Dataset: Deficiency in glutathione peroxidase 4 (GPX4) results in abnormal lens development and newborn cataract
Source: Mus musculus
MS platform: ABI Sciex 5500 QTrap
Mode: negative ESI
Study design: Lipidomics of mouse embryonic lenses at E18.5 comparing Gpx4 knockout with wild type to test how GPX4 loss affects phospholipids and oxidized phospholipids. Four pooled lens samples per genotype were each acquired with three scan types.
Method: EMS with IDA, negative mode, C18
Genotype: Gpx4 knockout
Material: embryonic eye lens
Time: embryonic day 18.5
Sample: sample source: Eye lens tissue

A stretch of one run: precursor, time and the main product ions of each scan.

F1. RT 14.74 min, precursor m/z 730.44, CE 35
491.78 (rel. 999)
254.60 (rel. 687)
730.39 (rel. 283)
473.76 (rel. 195)
402.50 (rel. 190)
346.86 (rel. 117)
466.32 (rel. 102)
280.69 (rel. 93)
506.54 (rel. 88)
610.48 (rel. 88)
389.44 (rel. 73)
399.51 (rel. 73)
352.13 (rel. 58)
465.82 (rel. 54)
690.58 (rel. 54)
447.74 (rel. 49)
434.46 (rel. 44)
436.66 (rel. 39)
498.51 (rel. 39)
670.83 (rel. 39)
505.13 (rel. 29)
303.76 (rel. 24)

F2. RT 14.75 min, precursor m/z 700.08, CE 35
280.55 (rel. 999)
435.64 (rel. 666)
679.66 (rel. 384)
700.14 (rel. 299)
461.71 (rel. 277)
639.46 (rel. 271)
374.62 (rel. 248)
619.51 (rel. 231)
417.56 (rel. 226)
469.60 (rel. 226)
579.53 (rel. 181)
254.57 (rel. 175)
378.48 (rel. 169)
515.41 (rel. 158)
281.39 (rel. 152)
439.50 (rel. 135)
659.59 (rel. 135)
450.36 (rel. 124)
535.29 (rel. 119)
599.39 (rel. 119)
395.37 (rel. 113)
443.41 (rel. 113)

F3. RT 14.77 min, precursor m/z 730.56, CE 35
491.80 (rel. 999)
254.65 (rel. 777)
730.20 (rel. 420)
402.64 (rel. 178)
473.86 (rel. 178)
257.18 (rel. 170)
710.62 (rel. 163)
348.60 (rel. 119)
457.70 (rel. 111)
266.35 (rel. 99)
690.50 (rel. 87)
538.56 (rel. 75)
424.41 (rel. 71)
485.04 (rel. 71)
416.43 (rel. 67)
526.67 (rel. 67)
362.73 (rel. 63)
438.39 (rel. 63)
380.04 (rel. 59)
486.45 (rel. 59)
542.64 (rel. 59)
446.45 (rel. 48)

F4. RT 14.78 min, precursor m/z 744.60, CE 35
254.56 (rel. 999)
280.65 (rel. 577)
479.74 (rel. 303)
282.50 (rel. 274)
281.67 (rel. 178)
369.47 (rel. 111)
724.56 (rel. 111)
478.67 (rel. 104)
476.38 (rel. 74)
499.54 (rel. 74)
534.70 (rel. 74)
540.31 (rel. 74)
405.60 (rel. 67)
584.43 (rel. 67)
167.19 (rel. 59)
279.96 (rel. 59)
372.27 (rel. 59)
390.57 (rel. 59)
412.48 (rel. 59)
458.40 (rel. 59)
520.65 (rel. 59)
560.52 (rel. 59)

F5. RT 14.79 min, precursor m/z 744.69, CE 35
280.53 (rel. 999)
254.61 (rel. 671)
744.41 (rel. 355)
394.29 (rel. 282)
282.63 (rel. 261)
479.97 (rel. 188)
480.41 (rel. 174)
414.50 (rel. 134)
488.45 (rel. 127)
434.38 (rel. 121)
518.28 (rel. 121)
520.50 (rel. 121)
636.56 (rel. 94)
472.47 (rel. 80)
604.49 (rel. 80)
664.99 (rel. 80)
372.29 (rel. 67)
538.46 (rel. 54)
558.66 (rel. 54)
640.47 (rel. 54)
644.64 (rel. 54)
505.73 (rel. 40)

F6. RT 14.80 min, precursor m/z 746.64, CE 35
254.62 (rel. 999)
746.49 (rel. 837)
598.70 (rel. 382)
282.57 (rel. 348)
507.83 (rel. 326)
255.66 (rel. 247)
502.40 (rel. 196)
372.35 (rel. 180)
534.56 (rel. 152)
726.70 (rel. 146)
586.45 (rel. 129)
388.35 (rel. 124)
522.50 (rel. 124)
686.61 (rel. 124)
396.36 (rel. 118)
493.20 (rel. 118)
496.39 (rel. 118)
582.63 (rel. 118)
310.75 (rel. 112)
422.42 (rel. 112)
600.61 (rel. 112)
436.18 (rel. 101)

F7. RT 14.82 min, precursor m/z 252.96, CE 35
232.28 (rel. 999)
224.40 (rel. 393)
168.39 (rel. 307)
184.33 (rel. 293)
188.44 (rel. 293)
206.38 (rel. 271)
208.65 (rel. 250)
138.55 (rel. 214)
204.56 (rel. 200)
190.11 (rel. 178)
192.23 (rel. 171)
166.43 (rel. 150)
233.18 (rel. 143)
118.43 (rel. 128)
212.42 (rel. 121)
165.44 (rel. 86)
186.42 (rel. 86)
194.70 (rel. 86)
196.25 (rel. 86)
180.39 (rel. 71)
164.16 (rel. 57)
187.84 (rel. 36)

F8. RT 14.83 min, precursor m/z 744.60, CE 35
280.66 (rel. 999)
254.71 (rel. 726)
476.66 (rel. 297)
744.32 (rel. 297)
282.52 (rel. 242)
532.50 (rel. 187)
479.73 (rel. 172)
380.36 (rel. 133)
484.67 (rel. 125)
460.71 (rel. 117)
520.41 (rel. 117)
724.76 (rel. 117)
255.21 (rel. 101)
500.30 (rel. 101)
496.44 (rel. 86)
564.50 (rel. 62)
744.76 (rel. 62)
540.39 (rel. 55)
414.36 (rel. 47)
572.45 (rel. 47)
624.53 (rel. 47)
704.53 (rel. 47)

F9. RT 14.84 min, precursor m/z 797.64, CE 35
797.41 (rel. 999)
445.54 (rel. 53)
407.33 (rel. 19)
331.42 (rel. 17)
466.86 (rel. 6)
557.46 (rel. 6)
613.74 (rel. 6)
697.74 (rel. 6)

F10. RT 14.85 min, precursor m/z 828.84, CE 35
304.74 (rel. 999)
768.56 (rel. 466)
828.81 (rel. 388)
664.56 (rel. 369)
608.55 (rel. 359)
680.64 (rel. 349)
769.22 (rel. 320)
588.57 (rel. 291)
364.65 (rel. 252)
402.49 (rel. 252)
602.76 (rel. 233)
322.34 (rel. 213)
506.54 (rel. 213)
604.72 (rel. 213)
724.68 (rel. 204)
522.56 (rel. 194)
574.64 (rel. 194)
600.59 (rel. 194)
622.76 (rel. 194)
441.36 (rel. 175)
498.84 (rel. 175)
524.98 (rel. 175)

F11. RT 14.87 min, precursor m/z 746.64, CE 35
254.60 (rel. 999)
282.72 (rel. 568)
746.33 (rel. 480)
506.41 (rel. 218)
726.67 (rel. 186)
500.44 (rel. 136)
328.49 (rel. 120)
507.81 (rel. 115)
586.68 (rel. 115)
512.74 (rel. 109)
560.68 (rel. 109)
540.34 (rel. 98)
606.48 (rel. 98)
626.55 (rel. 98)
364.38 (rel. 87)
318.41 (rel. 82)
699.93 (rel. 82)
255.71 (rel. 76)
428.60 (rel. 76)
522.75 (rel. 71)
686.68 (rel. 71)
410.52 (rel. 65)

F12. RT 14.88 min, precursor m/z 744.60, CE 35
280.51 (rel. 999)
254.66 (rel. 877)
282.46 (rel. 316)
460.53 (rel. 245)
316.59 (rel. 210)
430.46 (rel. 193)
474.26 (rel. 175)
496.44 (rel. 158)
478.26 (rel. 140)
584.66 (rel. 105)
364.36 (rel. 88)
470.42 (rel. 70)
424.35 (rel. 53)
544.41 (rel. 53)
580.65 (rel. 53)
624.51 (rel. 53)
348.54 (rel. 35)
440.34 (rel. 35)

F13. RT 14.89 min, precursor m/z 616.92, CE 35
616.72 (rel. 999)
576.57 (rel. 657)
596.50 (rel. 609)
384.37 (rel. 523)
556.63 (rel. 514)
392.41 (rel. 390)
432.29 (rel. 323)
304.44 (rel. 314)
452.32 (rel. 314)
484.32 (rel. 314)
348.68 (rel. 304)
356.28 (rel. 285)
456.49 (rel. 276)
490.55 (rel. 276)
476.64 (rel. 266)
512.51 (rel. 238)
516.51 (rel. 238)
298.26 (rel. 228)
472.40 (rel. 209)
330.49 (rel. 190)
536.47 (rel. 190)
340.57 (rel. 181)

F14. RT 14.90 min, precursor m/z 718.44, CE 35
254.63 (rel. 999)
479.85 (rel. 241)
718.15 (rel. 162)
554.51 (rel. 142)
255.96 (rel. 125)
569.76 (rel. 62)
678.48 (rel. 62)
340.43 (rel. 50)
457.32 (rel. 50)
677.88 (rel. 50)
464.56 (rel. 46)
389.59 (rel. 42)
698.66 (rel. 42)
514.53 (rel. 37)
550.48 (rel. 33)
638.76 (rel. 33)
448.21 (rel. 29)
420.41 (rel. 25)
594.17 (rel. 25)
598.42 (rel. 25)
410.36 (rel. 21)
308.66 (rel. 17)

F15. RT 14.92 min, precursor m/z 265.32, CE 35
244.45 (rel. 999)
204.43 (rel. 233)
140.39 (rel. 161)
178.05 (rel. 161)
216.24 (rel. 155)
120.21 (rel. 139)
180.37 (rel. 122)
224.46 (rel. 117)
176.60 (rel. 111)
218.31 (rel. 111)
194.41 (rel. 105)
265.45 (rel. 105)
173.79 (rel. 83)
196.19 (rel. 83)
202.20 (rel. 83)
236.37 (rel. 67)
198.17 (rel. 61)
160.44 (rel. 55)
220.48 (rel. 55)
104.19 (rel. 39)
136.53 (rel. 33)

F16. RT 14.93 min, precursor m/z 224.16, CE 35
138.25 (rel. 999)
203.28 (rel. 247)
179.34 (rel. 196)
183.47 (rel. 162)
195.34 (rel. 154)
138.74 (rel. 137)
163.32 (rel. 137)
154.94 (rel. 102)
184.31 (rel. 60)
177.36 (rel. 51)
107.06 (rel. 43)
104.26 (rel. 34)
137.38 (rel. 34)

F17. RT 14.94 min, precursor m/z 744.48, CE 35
280.56 (rel. 999)
254.55 (rel. 884)
479.81 (rel. 340)
744.17 (rel. 282)
418.20 (rel. 135)
505.76 (rel. 122)
391.67 (rel. 102)
308.82 (rel. 70)
500.49 (rel. 64)
435.27 (rel. 58)
316.44 (rel. 51)
461.82 (rel. 51)
507.66 (rel. 51)
282.54 (rel. 45)
470.29 (rel. 45)
312.29 (rel. 38)
540.89 (rel. 38)
495.26 (rel. 32)
283.56 (rel. 26)
322.34 (rel. 26)
624.54 (rel. 26)
352.50 (rel. 13)

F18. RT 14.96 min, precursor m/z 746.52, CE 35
254.52 (rel. 999)
282.69 (rel. 985)
332.53 (rel. 175)
322.08 (rel. 162)
425.52 (rel. 162)
374.42 (rel. 135)
444.58 (rel. 135)
255.50 (rel. 122)
365.67 (rel. 122)
429.62 (rel. 122)
600.82 (rel. 122)
324.67 (rel. 108)
362.56 (rel. 108)
400.47 (rel. 108)
726.90 (rel. 108)
559.45 (rel. 95)
407.65 (rel. 81)
280.42 (rel. 67)
356.48 (rel. 67)
482.42 (rel. 67)
372.26 (rel. 54)
401.30 (rel. 54)

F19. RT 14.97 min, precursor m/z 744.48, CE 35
280.68 (rel. 999)
254.65 (rel. 669)
580.68 (rel. 229)
744.35 (rel. 178)
505.95 (rel. 161)
479.79 (rel. 152)
404.69 (rel. 93)
255.00 (rel. 76)
282.28 (rel. 59)
438.54 (rel. 59)
500.30 (rel. 51)
703.62 (rel. 51)
436.35 (rel. 25)
452.31 (rel. 25)
464.19 (rel. 25)
492.57 (rel. 25)

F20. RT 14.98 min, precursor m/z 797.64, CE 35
797.40 (rel. 999)
333.01 (rel. 47)
307.66 (rel. 19)
448.74 (rel. 15)
444.50 (rel. 9)

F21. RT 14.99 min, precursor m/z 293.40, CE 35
192.53 (rel. 999)
235.43 (rel. 418)
248.42 (rel. 341)
191.45 (rel. 260)
220.52 (rel. 246)
293.40 (rel. 180)
135.36 (rel. 89)
232.63 (rel. 89)
207.33 (rel. 69)
252.05 (rel. 67)
221.41 (rel. 63)
233.88 (rel. 61)
264.33 (rel. 48)
148.29 (rel. 46)
272.28 (rel. 30)
204.50 (rel. 28)
213.40 (rel. 28)
120.23 (rel. 26)
249.87 (rel. 26)
219.36 (rel. 22)
249.27 (rel. 16)
135.91 (rel. 14)

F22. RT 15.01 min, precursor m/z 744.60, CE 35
280.66 (rel. 999)
254.74 (rel. 339)
376.56 (rel. 192)
430.62 (rel. 192)
496.65 (rel. 147)
498.75 (rel. 128)
454.42 (rel. 110)
281.62 (rel. 92)
440.48 (rel. 92)
460.51 (rel. 92)
282.63 (rel. 82)
360.72 (rel. 82)
408.36 (rel. 73)
476.52 (rel. 73)
538.47 (rel. 73)
428.34 (rel. 55)
462.41 (rel. 55)
398.36 (rel. 46)
400.70 (rel. 46)
420.64 (rel. 46)
478.42 (rel. 46)
520.40 (rel. 46)

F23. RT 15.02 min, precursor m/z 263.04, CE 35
242.34 (rel. 999)
222.41 (rel. 585)
202.34 (rel. 267)
194.37 (rel. 253)
178.40 (rel. 200)
156.30 (rel. 197)
182.71 (rel. 197)
158.47 (rel. 132)
206.64 (rel. 118)
216.49 (rel. 115)
157.09 (rel. 110)
214.35 (rel. 110)
234.32 (rel. 96)
218.55 (rel. 87)
198.98 (rel. 73)
154.13 (rel. 68)
138.22 (rel. 65)
174.48 (rel. 59)
196.02 (rel. 45)
179.12 (rel. 42)
130.08 (rel. 37)
128.11 (rel. 25)

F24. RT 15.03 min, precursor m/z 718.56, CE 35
254.57 (rel. 999)
718.58 (rel. 345)
479.76 (rel. 116)
396.46 (rel. 95)
658.67 (rel. 86)
534.43 (rel. 67)
698.63 (rel. 65)
255.83 (rel. 61)
598.38 (rel. 61)
452.40 (rel. 59)
678.89 (rel. 59)
324.24 (rel. 57)
446.40 (rel. 57)
554.66 (rel. 57)
594.72 (rel. 55)
282.48 (rel. 44)
374.39 (rel. 44)
388.44 (rel. 44)
618.54 (rel. 42)
360.39 (rel. 40)
492.35 (rel. 40)
552.55 (rel. 40)

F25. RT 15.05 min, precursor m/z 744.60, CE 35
280.65 (rel. 999)
744.27 (rel. 933)
479.67 (rel. 637)
254.53 (rel. 286)
704.61 (rel. 286)
282.31 (rel. 198)
424.30 (rel. 143)
254.96 (rel. 132)
454.39 (rel. 110)
480.34 (rel. 110)
507.50 (rel. 110)
252.80 (rel. 88)
316.53 (rel. 88)
432.45 (rel. 88)
450.27 (rel. 77)
428.28 (rel. 66)
446.33 (rel. 66)
461.45 (rel. 66)
390.32 (rel. 55)
472.48 (rel. 55)
540.52 (rel. 55)
332.66 (rel. 44)

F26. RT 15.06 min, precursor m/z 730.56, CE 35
491.81 (rel. 999)
254.67 (rel. 887)
730.32 (rel. 345)
465.82 (rel. 290)
436.11 (rel. 261)
473.88 (rel. 261)
524.40 (rel. 224)
402.81 (rel. 187)
446.52 (rel. 168)
530.56 (rel. 168)
670.59 (rel. 131)
418.37 (rel. 93)
482.23 (rel. 93)
399.48 (rel. 84)
546.50 (rel. 84)
630.55 (rel. 84)
311.54 (rel. 75)
582.39 (rel. 75)
710.64 (rel. 75)
522.93 (rel. 65)
730.89 (rel. 65)
544.75 (rel. 56)

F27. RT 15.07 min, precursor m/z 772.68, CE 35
772.35 (rel. 999)
280.57 (rel. 773)
308.59 (rel. 602)
548.53 (rel. 205)
474.43 (rel. 157)
588.84 (rel. 144)
282.51 (rel. 137)
282.00 (rel. 123)
310.92 (rel. 123)
368.52 (rel. 110)
507.80 (rel. 110)
498.44 (rel. 103)
528.59 (rel. 96)
568.56 (rel. 96)
283.02 (rel. 82)
461.67 (rel. 82)
478.32 (rel. 82)
482.46 (rel. 82)
612.60 (rel. 82)
632.64 (rel. 82)
508.45 (rel. 75)
652.59 (rel. 75)

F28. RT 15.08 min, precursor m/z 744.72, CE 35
280.57 (rel. 999)
480.08 (rel. 749)
254.52 (rel. 398)
600.43 (rel. 315)
500.41 (rel. 268)
644.72 (rel. 231)
518.39 (rel. 203)
520.52 (rel. 166)
556.62 (rel. 166)
404.61 (rel. 148)
616.44 (rel. 139)
424.36 (rel. 130)
502.63 (rel. 111)
664.60 (rel. 102)
308.47 (rel. 93)
492.31 (rel. 93)
282.96 (rel. 83)
381.48 (rel. 83)
422.43 (rel. 83)
552.48 (rel. 74)
370.23 (rel. 56)
506.21 (rel. 56)

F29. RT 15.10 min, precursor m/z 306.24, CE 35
261.43 (rel. 999)
221.46 (rel. 899)
245.38 (rel. 798)
199.72 (rel. 699)
285.58 (rel. 599)
306.48 (rel. 599)
155.07 (rel. 500)
200.47 (rel. 500)
225.89 (rel. 500)
201.36 (rel. 399)
199.24 (rel. 350)
241.85 (rel. 300)
137.20 (rel. 250)
156.30 (rel. 200)
198.38 (rel. 200)
205.58 (rel. 200)
154.80 (rel. 100)

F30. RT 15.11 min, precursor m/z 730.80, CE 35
491.77 (rel. 999)
254.60 (rel. 930)
730.72 (rel. 793)
364.52 (rel. 572)
506.47 (rel. 488)
402.81 (rel. 336)
584.59 (rel. 305)
428.18 (rel. 290)
370.43 (rel. 275)
710.58 (rel. 267)
550.53 (rel. 259)
400.49 (rel. 252)
473.89 (rel. 244)
546.52 (rel. 229)
452.43 (rel. 221)
650.56 (rel. 221)
494.52 (rel. 214)
475.56 (rel. 206)
610.52 (rel. 206)
590.52 (rel. 198)
465.80 (rel. 183)
690.74 (rel. 175)

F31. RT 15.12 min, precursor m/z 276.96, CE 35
192.38 (rel. 999)
256.40 (rel. 408)
236.30 (rel. 250)
216.41 (rel. 231)
228.33 (rel. 131)
212.41 (rel. 123)
234.32 (rel. 117)
232.34 (rel. 103)
188.34 (rel. 79)
204.63 (rel. 63)
170.26 (rel. 49)
193.20 (rel. 49)
172.45 (rel. 46)
176.31 (rel. 44)
208.36 (rel. 44)
180.40 (rel. 41)
214.28 (rel. 41)
233.29 (rel. 35)
220.92 (rel. 33)
196.22 (rel. 11)
257.04 (rel. 11)

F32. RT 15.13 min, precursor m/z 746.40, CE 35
254.67 (rel. 999)
282.73 (rel. 307)
507.89 (rel. 154)
457.46 (rel. 132)
746.76 (rel. 132)
255.77 (rel. 121)
625.54 (rel. 99)
477.60 (rel. 88)
281.65 (rel. 77)
479.47 (rel. 77)
283.63 (rel. 66)
480.53 (rel. 66)
496.49 (rel. 66)
746.19 (rel. 66)
280.78 (rel. 55)
417.44 (rel. 55)
600.56 (rel. 55)
308.79 (rel. 33)
467.31 (rel. 33)
725.67 (rel. 33)
492.54 (rel. 22)
534.42 (rel. 22)

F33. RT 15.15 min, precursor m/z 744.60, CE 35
280.61 (rel. 999)
254.52 (rel. 363)
479.80 (rel. 294)
282.62 (rel. 252)
505.90 (rel. 200)
744.21 (rel. 174)
724.65 (rel. 168)
344.28 (rel. 158)
580.42 (rel. 147)
594.48 (rel. 110)
470.37 (rel. 84)
452.36 (rel. 79)
620.37 (rel. 79)
390.58 (rel. 74)
492.28 (rel. 74)
518.41 (rel. 68)
281.55 (rel. 63)
454.25 (rel. 63)
744.66 (rel. 63)
356.61 (rel. 58)
558.62 (rel. 58)
324.40 (rel. 53)

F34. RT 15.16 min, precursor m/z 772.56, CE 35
280.55 (rel. 999)
308.65 (rel. 571)
352.65 (rel. 306)
384.36 (rel. 306)
297.55 (rel. 245)
282.14 (rel. 204)
348.48 (rel. 183)
480.69 (rel. 163)
672.53 (rel. 122)
632.50 (rel. 102)
374.18 (rel. 82)
446.54 (rel. 82)
340.14 (rel. 41)

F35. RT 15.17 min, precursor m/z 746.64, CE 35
254.63 (rel. 999)
746.32 (rel. 402)
542.27 (rel. 236)
282.64 (rel. 203)
384.64 (rel. 138)
424.40 (rel. 106)
482.46 (rel. 106)
706.70 (rel. 93)
436.43 (rel. 89)
502.54 (rel. 85)
394.56 (rel. 81)
407.98 (rel. 77)
686.64 (rel. 73)
507.84 (rel. 65)
498.45 (rel. 57)
562.55 (rel. 53)
281.74 (rel. 49)
328.49 (rel. 49)
357.96 (rel. 49)
364.20 (rel. 49)
385.56 (rel. 49)
462.52 (rel. 49)

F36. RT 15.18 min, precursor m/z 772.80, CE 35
308.57 (rel. 999)
280.63 (rel. 857)
316.35 (rel. 412)
652.46 (rel. 396)
646.78 (rel. 365)
692.75 (rel. 349)
507.92 (rel. 317)
482.63 (rel. 254)
592.50 (rel. 254)
508.39 (rel. 238)
632.73 (rel. 238)
320.28 (rel. 222)
480.39 (rel. 222)
484.44 (rel. 174)
430.27 (rel. 159)
532.54 (rel. 159)
612.52 (rel. 159)
712.48 (rel. 159)
556.47 (rel. 143)
752.66 (rel. 143)
337.38 (rel. 127)
528.66 (rel. 111)

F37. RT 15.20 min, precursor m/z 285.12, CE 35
264.44 (rel. 999)
244.33 (rel. 964)
210.84 (rel. 781)
180.42 (rel. 428)
154.29 (rel. 251)
198.35 (rel. 231)
216.39 (rel. 231)
224.45 (rel. 217)
204.48 (rel. 211)
238.52 (rel. 204)
202.23 (rel. 183)
148.31 (rel. 170)
112.30 (rel. 149)
196.78 (rel. 149)
220.32 (rel. 149)
152.22 (rel. 122)
221.33 (rel. 116)
256.56 (rel. 109)
195.00 (rel. 95)
160.15 (rel. 68)
223.90 (rel. 68)
192.15 (rel. 54)

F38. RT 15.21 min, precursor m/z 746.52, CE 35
254.57 (rel. 999)
282.61 (rel. 568)
507.96 (rel. 390)
746.38 (rel. 276)
454.41 (rel. 203)
280.79 (rel. 187)
506.74 (rel. 179)
417.48 (rel. 171)
303.21 (rel. 122)
624.75 (rel. 122)
518.31 (rel. 114)
522.38 (rel. 106)
224.28 (rel. 97)
534.48 (rel. 97)
746.74 (rel. 89)
374.43 (rel. 73)
462.30 (rel. 65)
479.85 (rel. 65)
502.36 (rel. 65)
514.53 (rel. 65)
607.02 (rel. 65)
420.17 (rel. 57)

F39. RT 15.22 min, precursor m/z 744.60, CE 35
280.62 (rel. 999)
254.62 (rel. 621)
479.78 (rel. 294)
282.39 (rel. 193)
505.89 (rel. 160)
744.83 (rel. 134)
604.66 (rel. 101)
412.49 (rel. 84)
560.23 (rel. 84)
493.41 (rel. 67)
520.44 (rel. 67)
540.53 (rel. 67)
624.60 (rel. 67)
369.41 (rel. 50)
400.38 (rel. 50)
411.79 (rel. 50)
522.29 (rel. 50)
328.42 (rel. 42)
425.50 (rel. 42)
564.38 (rel. 42)
348.36 (rel. 34)
556.50 (rel. 34)

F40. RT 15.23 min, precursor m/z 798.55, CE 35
798.36 (rel. 999)
488.64 (rel. 96)
718.30 (rel. 71)
334.55 (rel. 60)
344.60 (rel. 60)
326.52 (rel. 42)
514.37 (rel. 42)
336.65 (rel. 39)
308.74 (rel. 32)
456.48 (rel. 32)
280.94 (rel. 28)
478.59 (rel. 28)
508.50 (rel. 25)
608.59 (rel. 21)
306.80 (rel. 18)
400.46 (rel. 18)
504.34 (rel. 18)
738.60 (rel. 14)
370.35 (rel. 11)
507.63 (rel. 11)
598.47 (rel. 11)
548.58 (rel. 7)

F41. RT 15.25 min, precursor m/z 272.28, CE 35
251.64 (rel. 999)
232.45 (rel. 642)
211.31 (rel. 619)
205.52 (rel. 583)
231.21 (rel. 547)
272.41 (rel. 381)
228.00 (rel. 250)
169.19 (rel. 226)
191.28 (rel. 214)
223.30 (rel. 190)
226.62 (rel. 190)
140.24 (rel. 167)
244.39 (rel. 155)
110.01 (rel. 119)
167.60 (rel. 119)
199.24 (rel. 119)
225.42 (rel. 119)
227.40 (rel. 119)
243.56 (rel. 119)
124.34 (rel. 107)
187.39 (rel. 95)
204.02 (rel. 95)

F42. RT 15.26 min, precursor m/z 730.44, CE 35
254.57 (rel. 999)
730.46 (rel. 567)
491.78 (rel. 519)
473.74 (rel. 359)
465.60 (rel. 300)
402.57 (rel. 286)
506.46 (rel. 136)
440.34 (rel. 131)
394.31 (rel. 116)
484.80 (rel. 116)
446.75 (rel. 112)
584.48 (rel. 107)
327.30 (rel. 102)
404.88 (rel. 102)
710.58 (rel. 102)
310.64 (rel. 97)
328.20 (rel. 97)
396.19 (rel. 97)
649.71 (rel. 97)
470.62 (rel. 82)
670.58 (rel. 82)
282.71 (rel. 78)

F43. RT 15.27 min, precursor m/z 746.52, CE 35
254.63 (rel. 999)
282.72 (rel. 752)
746.18 (rel. 638)
435.60 (rel. 432)
506.70 (rel. 330)
542.63 (rel. 268)
489.78 (rel. 216)
482.74 (rel. 206)
507.92 (rel. 175)
562.66 (rel. 165)
582.77 (rel. 165)
424.32 (rel. 154)
600.72 (rel. 154)
368.52 (rel. 124)
484.44 (rel. 124)
606.89 (rel. 124)
686.59 (rel. 124)
310.74 (rel. 103)
390.31 (rel. 103)
502.48 (rel. 103)
437.29 (rel. 93)
460.72 (rel. 82)

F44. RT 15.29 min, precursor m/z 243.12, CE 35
181.35 (rel. 999)
222.43 (rel. 893)
180.50 (rel. 740)
202.65 (rel. 672)
182.40 (rel. 577)
198.42 (rel. 528)
174.22 (rel. 413)
225.48 (rel. 404)
178.66 (rel. 394)
128.30 (rel. 307)
214.18 (rel. 269)
176.16 (rel. 259)
200.01 (rel. 259)
154.70 (rel. 250)
243.45 (rel. 231)
195.23 (rel. 192)
223.40 (rel. 192)
227.44 (rel. 192)
138.37 (rel. 183)
194.40 (rel. 183)
170.22 (rel. 163)
130.01 (rel. 154)

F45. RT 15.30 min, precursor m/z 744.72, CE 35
280.75 (rel. 999)
744.70 (rel. 584)
254.57 (rel. 519)
282.68 (rel. 480)
281.79 (rel. 363)
334.33 (rel. 350)
552.90 (rel. 311)
460.56 (rel. 272)
426.56 (rel. 260)
500.55 (rel. 221)
520.53 (rel. 221)
308.38 (rel. 208)
479.66 (rel. 182)
492.47 (rel. 182)
560.57 (rel. 169)
300.46 (rel. 156)
422.33 (rel. 156)
561.60 (rel. 156)
424.44 (rel. 130)
480.48 (rel. 130)
678.82 (rel. 130)
704.73 (rel. 130)

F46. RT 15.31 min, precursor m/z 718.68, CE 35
254.57 (rel. 999)
490.21 (rel. 400)
718.68 (rel. 389)
698.58 (rel. 284)
678.62 (rel. 231)
404.25 (rel. 221)
534.29 (rel. 189)
255.04 (rel. 168)
410.38 (rel. 168)
658.63 (rel. 147)
380.74 (rel. 126)
434.47 (rel. 126)
447.49 (rel. 126)
454.40 (rel. 126)
510.41 (rel. 126)
526.46 (rel. 126)
424.53 (rel. 116)
479.94 (rel. 116)
408.70 (rel. 105)
414.43 (rel. 105)
464.64 (rel. 105)
514.51 (rel. 105)

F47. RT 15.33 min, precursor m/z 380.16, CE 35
319.39 (rel. 999)
339.46 (rel. 897)
359.44 (rel. 812)
299.42 (rel. 548)
311.59 (rel. 316)
275.35 (rel. 233)
235.46 (rel. 223)
255.38 (rel. 216)
331.32 (rel. 188)
206.66 (rel. 173)
309.25 (rel. 154)
361.49 (rel. 142)
191.84 (rel. 126)
251.40 (rel. 126)
279.46 (rel. 126)
211.16 (rel. 123)
271.07 (rel. 123)
253.56 (rel. 121)
215.49 (rel. 116)
187.71 (rel. 114)
351.43 (rel. 107)
333.54 (rel. 104)

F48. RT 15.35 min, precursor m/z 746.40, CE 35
254.58 (rel. 999)
282.50 (rel. 444)
498.47 (rel. 444)
522.30 (rel. 361)
368.40 (rel. 333)
448.42 (rel. 333)
364.61 (rel. 278)
464.45 (rel. 278)
300.36 (rel. 222)
370.56 (rel. 222)
416.07 (rel. 222)
433.23 (rel. 222)
478.35 (rel. 222)
586.44 (rel. 222)
440.45 (rel. 166)
454.63 (rel. 166)
455.51 (rel. 166)
501.41 (rel. 166)
562.52 (rel. 139)
458.82 (rel. 111)
375.45 (rel. 83)
394.35 (rel. 83)

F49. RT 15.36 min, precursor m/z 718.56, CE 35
254.56 (rel. 999)
718.59 (rel. 280)
479.93 (rel. 151)
698.54 (rel. 76)
310.55 (rel. 71)
600.74 (rel. 71)
430.34 (rel. 68)
678.66 (rel. 68)
492.12 (rel. 66)
474.56 (rel. 61)
478.34 (rel. 54)
488.46 (rel. 54)
456.36 (rel. 51)
468.21 (rel. 46)
554.50 (rel. 46)
552.45 (rel. 41)
358.42 (rel. 39)
434.37 (rel. 39)
255.96 (rel. 37)
388.20 (rel. 37)
538.35 (rel. 37)
312.44 (rel. 34)

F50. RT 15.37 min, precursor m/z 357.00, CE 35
316.31 (rel. 999)
336.38 (rel. 668)
232.29 (rel. 207)
296.25 (rel. 144)
276.55 (rel. 120)
170.20 (rel. 114)
297.58 (rel. 114)
120.33 (rel. 110)
252.45 (rel. 104)
168.64 (rel. 87)
204.11 (rel. 87)
270.51 (rel. 87)
312.48 (rel. 80)
318.23 (rel. 77)
212.32 (rel. 74)
308.10 (rel. 74)
161.16 (rel. 70)
266.34 (rel. 70)
178.56 (rel. 60)
250.26 (rel. 57)
328.26 (rel. 57)
180.66 (rel. 53)

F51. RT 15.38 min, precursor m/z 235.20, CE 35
214.40 (rel. 999)
194.31 (rel. 586)
190.41 (rel. 280)
130.28 (rel. 162)
206.26 (rel. 147)
174.42 (rel. 136)
178.44 (rel. 133)
186.37 (rel. 114)
166.27 (rel. 99)
188.04 (rel. 99)
146.41 (rel. 77)
144.50 (rel. 74)
170.21 (rel. 70)
216.72 (rel. 63)
164.39 (rel. 48)
149.04 (rel. 44)
206.78 (rel. 41)
142.34 (rel. 33)
102.44 (rel. 29)
118.11 (rel. 22)
152.18 (rel. 22)
148.08 (rel. 15)

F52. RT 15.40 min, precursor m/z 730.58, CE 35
254.56 (rel. 999)
491.87 (rel. 999)
473.77 (rel. 590)
402.89 (rel. 375)
730.22 (rel. 368)
590.51 (rel. 319)
730.81 (rel. 319)
465.63 (rel. 229)
710.69 (rel. 222)
446.34 (rel. 194)
430.31 (rel. 180)
438.59 (rel. 180)
464.18 (rel. 173)
406.36 (rel. 153)
418.44 (rel. 153)
584.64 (rel. 153)
604.58 (rel. 139)
444.48 (rel. 125)
610.55 (rel. 118)
652.80 (rel. 104)
440.35 (rel. 97)
540.45 (rel. 97)

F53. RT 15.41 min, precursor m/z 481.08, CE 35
460.44 (rel. 999)
420.41 (rel. 834)
356.50 (rel. 828)
316.51 (rel. 705)
380.45 (rel. 646)
440.41 (rel. 646)
400.43 (rel. 523)
336.41 (rel. 500)
376.42 (rel. 411)
354.44 (rel. 394)
314.21 (rel. 335)
338.20 (rel. 300)
360.43 (rel. 294)
306.49 (rel. 288)
352.44 (rel. 259)
372.49 (rel. 259)
340.39 (rel. 247)
394.42 (rel. 235)
270.55 (rel. 229)
348.43 (rel. 223)
374.41 (rel. 217)
308.31 (rel. 212)

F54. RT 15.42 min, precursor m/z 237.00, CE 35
216.44 (rel. 999)
152.31 (rel. 644)
196.31 (rel. 455)
172.49 (rel. 351)
192.43 (rel. 298)
134.22 (rel. 235)
132.49 (rel. 230)
170.56 (rel. 209)
208.46 (rel. 188)
180.48 (rel. 173)
128.23 (rel. 147)
175.54 (rel. 141)
156.30 (rel. 136)
193.46 (rel. 120)
204.36 (rel. 94)
122.14 (rel. 47)
132.08 (rel. 26)
180.06 (rel. 21)
220.86 (rel. 21)
205.17 (rel. 16)
218.19 (rel. 16)

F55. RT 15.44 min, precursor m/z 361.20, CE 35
320.43 (rel. 999)
340.41 (rel. 930)
300.46 (rel. 707)
318.58 (rel. 276)
260.38 (rel. 194)
280.44 (rel. 188)
236.27 (rel. 140)
276.45 (rel. 140)
314.59 (rel. 140)
208.28 (rel. 131)
176.41 (rel. 122)
256.54 (rel. 115)
301.69 (rel. 115)
232.16 (rel. 109)
216.42 (rel. 106)
272.34 (rel. 94)
296.29 (rel. 94)
316.54 (rel. 94)
176.86 (rel. 88)
332.39 (rel. 85)
312.36 (rel. 79)
341.52 (rel. 76)

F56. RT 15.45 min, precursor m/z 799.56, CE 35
799.37 (rel. 999)
400.68 (rel. 47)
426.36 (rel. 18)
446.37 (rel. 18)
485.31 (rel. 13)
161.50 (rel. 11)
490.24 (rel. 11)
599.82 (rel. 9)
649.44 (rel. 9)
731.40 (rel. 9)
439.11 (rel. 7)
476.67 (rel. 7)

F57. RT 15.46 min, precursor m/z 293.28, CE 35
192.49 (rel. 999)
235.47 (rel. 415)
220.54 (rel. 404)
248.64 (rel. 385)
191.43 (rel. 303)
135.51 (rel. 142)
232.25 (rel. 106)
272.40 (rel. 102)
252.19 (rel. 80)
188.43 (rel. 70)
206.30 (rel. 53)
224.28 (rel. 51)
244.17 (rel. 51)
264.24 (rel. 47)
293.52 (rel. 34)
144.36 (rel. 32)
140.33 (rel. 30)
204.41 (rel. 28)
252.86 (rel. 28)
219.29 (rel. 25)
116.21 (rel. 21)
227.92 (rel. 19)

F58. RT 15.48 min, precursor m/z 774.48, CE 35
310.73 (rel. 999)
774.47 (rel. 649)
338.66 (rel. 619)
463.70 (rel. 410)
508.69 (rel. 350)
674.60 (rel. 320)
280.69 (rel. 290)
328.82 (rel. 270)
444.15 (rel. 240)
482.50 (rel. 240)
254.66 (rel. 230)
469.32 (rel. 220)
648.72 (rel. 210)
309.83 (rel. 200)
504.59 (rel. 200)
694.64 (rel. 200)
754.79 (rel. 200)
326.61 (rel. 180)
550.47 (rel. 180)
588.63 (rel. 180)
453.28 (rel. 170)
464.39 (rel. 150)

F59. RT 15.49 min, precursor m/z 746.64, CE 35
254.53 (rel. 999)
746.35 (rel. 550)
378.39 (rel. 488)
507.82 (rel. 457)
626.83 (rel. 348)
329.52 (rel. 325)
522.58 (rel. 325)
462.41 (rel. 302)
280.56 (rel. 279)
435.68 (rel. 248)
442.38 (rel. 232)
480.72 (rel. 225)
562.65 (rel. 225)
282.61 (rel. 194)
512.46 (rel. 170)
686.73 (rel. 170)
453.13 (rel. 155)
606.56 (rel. 155)
602.35 (rel. 132)
318.48 (rel. 124)
502.53 (rel. 124)
642.49 (rel. 124)

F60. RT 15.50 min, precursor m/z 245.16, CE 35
204.30 (rel. 999)
180.35 (rel. 710)
224.14 (rel. 497)
216.21 (rel. 427)
181.08 (rel. 195)
224.77 (rel. 157)
136.44 (rel. 132)
140.19 (rel. 94)
200.31 (rel. 94)
208.47 (rel. 94)
198.28 (rel. 88)
196.61 (rel. 75)
184.39 (rel. 69)
134.28 (rel. 63)
177.91 (rel. 63)
152.40 (rel. 57)
154.22 (rel. 57)
160.35 (rel. 44)
166.53 (rel. 44)
229.35 (rel. 44)
144.36 (rel. 38)
175.97 (rel. 38)
